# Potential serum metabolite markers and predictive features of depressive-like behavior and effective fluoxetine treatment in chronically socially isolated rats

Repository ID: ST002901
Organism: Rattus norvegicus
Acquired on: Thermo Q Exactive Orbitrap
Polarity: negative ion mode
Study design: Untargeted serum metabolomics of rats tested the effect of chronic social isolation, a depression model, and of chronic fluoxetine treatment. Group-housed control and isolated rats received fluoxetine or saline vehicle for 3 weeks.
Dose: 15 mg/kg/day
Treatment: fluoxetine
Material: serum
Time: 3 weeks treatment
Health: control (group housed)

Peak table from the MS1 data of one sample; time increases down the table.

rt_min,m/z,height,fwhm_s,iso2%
1.29,195.030,1.5e5,14,-
1.29,171.067,1.4e5,17,-
1.29,215.129,9.3e4,20,-
1.29,237.113,6.8e4,14,-
1.29,109.042,2.1e4,10,-
1.35,351.217,5.2e5,14,-
1.35,201.114,4.7e5,14,-
1.35,240.989,4.1e5,14,-
1.35,145.088,3.4e5,17,-
1.35,153.057,2.4e5,14,-
1.35,183.103,2.1e5,20,-
1.35,430.208,1.8e5,14,-
1.35,240.996,1.7e5,14,-
1.35,225.114,1.6e5,14,-
1.35,199.098,1.3e5,14,-
1.35,377.233,1.2e5,14,-
1.35,438.213,1.0e5,10,-
1.35,227.130,8.9e4,17,-
1.35,349.202,8.0e4,14,-
1.35,125.930,7.4e4,17,-
1.35,235.028,6.7e4,17,-
1.35,393.229,6.1e4,14,-
1.35,149.025,4.0e4,17,-
1.35,388.198,1.8e4,17,-
1.41,367.212,4.8e5,13,-
1.41,83.025,4.6e5,10,-
1.41,60.246,3.1e5,14,-
1.41,375.218,2.9e5,10,-
1.41,391.213,9.3e4,17,-
1.41,197.083,8.3e4,10,-
1.41,403.189,7.6e4,10,-
1.41,194.083,6.8e4,10,-
1.41,141.017,5.3e4,14,-
1.41,213.114,4.8e4,10,-
1.46,132.869,2.8e5,16,-
1.46,202.966,1.5e5,13,-
1.46,197.808,1.0e5,52,-
1.46,115.922,9.2e4,49,-
1.52,121.031,4.0e5,13,-
1.52,134.867,1.5e5,19,-
1.52,203.093,1.0e5,19,-
1.57,186.046,4.7e5,9,-
1.57,135.046,4.6e5,13,-
1.57,217.108,2.8e5,10,-
1.57,143.036,2.2e5,19,-
1.57,79.955,2.1e5,16,-
1.57,128.037,1.9e5,16,-
1.62,74.025,5.4e5,19,-
1.62,120.902,3.7e5,13,-
1.62,89.015,3.5e5,13,-
1.62,162.895,2.6e5,23,-
1.62,160.898,2.0e5,29,-
1.62,136.864,7.2e4,29,-
1.62,215.093,6.5e4,19,-
1.67,212.003,4.6e5,13,-
1.67,230.104,3.0e5,19,-
1.73,147.013,1.4e5,10,-
1.78,89.046,3.9e5,23,-
1.78,204.982,3.4e5,22,-
1.78,92.035,2.8e5,85,-
1.78,188.950,2.1e5,29,-
1.78,351.054,2.0e5,10,-
1.78,243.968,8.4e4,16,-
1.78,172.099,6.5e4,10,-
1.78,199.806,5.8e4,16,-
1.84,337.039,5.5e5,13,-
1.84,253.050,2.9e5,13,-
1.84,101.025,2.1e5,16,-
1.84,216.088,1.7e5,13,-
1.84,100.935,1.7e5,42,-
1.89,73.029,3.8e5,20,-
1.89,159.031,6.1e4,16,-
1.89,150.999,5.6e4,36,-
1.95,160.041,4.5e5,13,-
1.95,115.005,1.9e5,10,-
1.95,177.024,1.3e5,13,-
1.95,264.966,1.2e5,13,-
1.95,279.000,1.0e5,20,-
1.95,164.987,5.2e4,13,-
2.00,273.044,3.6e5,13,-
2.00,152.987,3.1e5,10,-
2.00,247.028,2.9e5,16,-
2.00,192.982,1.9e5,20,-
2.00,117.014,1.6e5,13,-
2.00,191.003,1.5e5,10,-
2.00,203.003,1.5e5,10,-
2.00,353.034,7.4e4,20,-
2.00,429.195,4.6e4,20,-
2.00,289.039,4.6e4,13,-
2.00,278.923,2.5e4,26,-
2.06,257.028,4.0e5,16,-
2.06,91.004,3.9e5,101,-
2.06,216.945,3.9e5,13,-
2.06,172.955,3.0e5,13,-
2.06,274.039,2.0e5,13,-
2.06,73.013,7.4e4,13,-
2.06,213.039,5.9e4,10,-
2.06,231.932,5.3e4,29,-
2.06,273.002,3.9e4,13,-
2.11,236.096,1.0e5,13,-
2.11,516.111,7.7e4,10,-
2.11,260.060,3.7e4,13,-
2.11,857.519,3.5e4,49,-
2.16,653.302,3.4e5,16,-
2.16,387.203,1.5e5,13,-
2.16,505.229,1.2e5,13,-
2.16,173.027,6.9e4,10,-
2.22,157.902,5.5e5,13,-
2.22,137.026,5.2e5,13,-
2.22,74.025,2.2e5,10,-
2.22,180.880,2.2e5,23,-
2.22,190.037,1.3e5,10,-
2.22,320.117,3.2e4,23,-
2.22,339.200,1.8e4,26,-
2.27,96.961,2.3e5,13,-
2.27,258.044,1.7e5,10,-
2.27,79.957,4.3e4,16,-
2.27,89.042,3.8e4,20,-
2.27,248.060,3.5e4,13,-
2.27,280.920,3.1e4,23,-
2.32,298.978,4.2e5,10,-
2.32,75.009,4.0e5,16,-
2.32,144.031,4.4e4,13,-
2.32,190.052,4.0e4,16,-
2.38,119.051,1.1e5,16,-
2.38,385.091,3.8e4,20,-
2.38,309.138,2.4e4,23,-
2.43,217.053,4.6e5,13,-
2.43,238.969,3.4e5,13,-
2.43,349.002,3.1e5,16,-
2.43,215.997,1.5e5,13,-
2.43,239.060,6.3e4,16,-
2.43,209.067,5.3e4,13,-
2.43,114.021,2.9e4,40,-
2.43,216.088,2.6e4,13,-
2.43,201.039,1.9e4,26,-
2.43,309.077,1.6e4,30,-
2.43,152.073,1.3e4,20,-
2.49,202.073,2.7e5,13,-
2.49,215.104,2.1e5,13,-
2.49,116.052,1.1e5,20,-
2.49,363.075,1.1e5,13,-
2.49,259.130,1.1e5,13,-
2.49,491.228,8.3e4,13,-
2.49,190.966,8.2e4,10,-
2.49,337.075,7.5e4,13,-
2.49,136.893,6.7e4,33,-
2.49,203.998,5.8e4,10,-
2.49,73.971,5.6e4,69,-
2.49,108.047,4.5e4,13,-
2.49,231.068,3.6e4,26,-
2.49,258.008,2.5e4,17,-
2.49,385.151,2.2e4,33,-
2.49,157.013,2.2e4,33,-
2.49,90.020,1.6e4,33,-
2.55,146.047,5.5e5,10,-
2.55,635.453,4.0e5,17,9
2.55,134.896,2.6e5,33,-
2.55,71.014,2.3e5,39,-
2.55,119.036,1.6e5,13,-
2.55,102.021,1.5e5,36,-
2.55,203.057,1.2e5,46,-
2.55,253.018,9.8e4,13,-
2.55,401.124,7.3e4,13,-
2.55,234.081,7.1e4,13,-
2.55,74.025,6.8e4,13,-
2.55,188.036,4.5e4,20,-
2.55,220.065,4.2e4,17,-
2.55,493.244,3.4e4,13,-
2.55,179.039,2.9e4,26,-
2.55,249.098,2.9e4,17,-
2.55,160.843,2.7e4,36,-
2.55,199.023,2.0e4,27,-
2.60,187.043,2.2e5,23,-
2.60,229.018,1.1e5,23,-
2.60,670.417,9.0e4,13,-
2.60,186.046,7.0e4,13,-
2.60,496.274,6.2e4,36,-
2.60,162.840,3.5e4,40,-
2.60,356.154,3.2e4,23,-
2.60,148.992,2.7e4,17,-
2.60,153.057,2.4e4,13,-
2.60,132.901,1.9e4,17,-
2.60,154.997,1.6e4,20,-
2.66,227.068,4.3e5,13,-
2.66,290.063,2.3e5,10,-
2.66,317.099,2.2e5,10,-
2.66,315.083,1.2e5,10,-
2.66,204.088,7.7e4,17,-
2.66,111.021,5.8e4,13,-
2.66,395.008,5.2e4,30,-
2.66,433.056,4.6e4,13,-
2.66,184.062,2.7e4,27,-
2.66,134.001,2.2e4,72,-
2.71,642.386,2.5e5,13,9
2.71,389.218,2.0e5,17,-
2.71,605.406,9.1e4,13,-
2.71,203.020,6.5e4,17,-
2.71,155.875,5.9e4,53,-
2.71,125.026,4.4e4,27,-
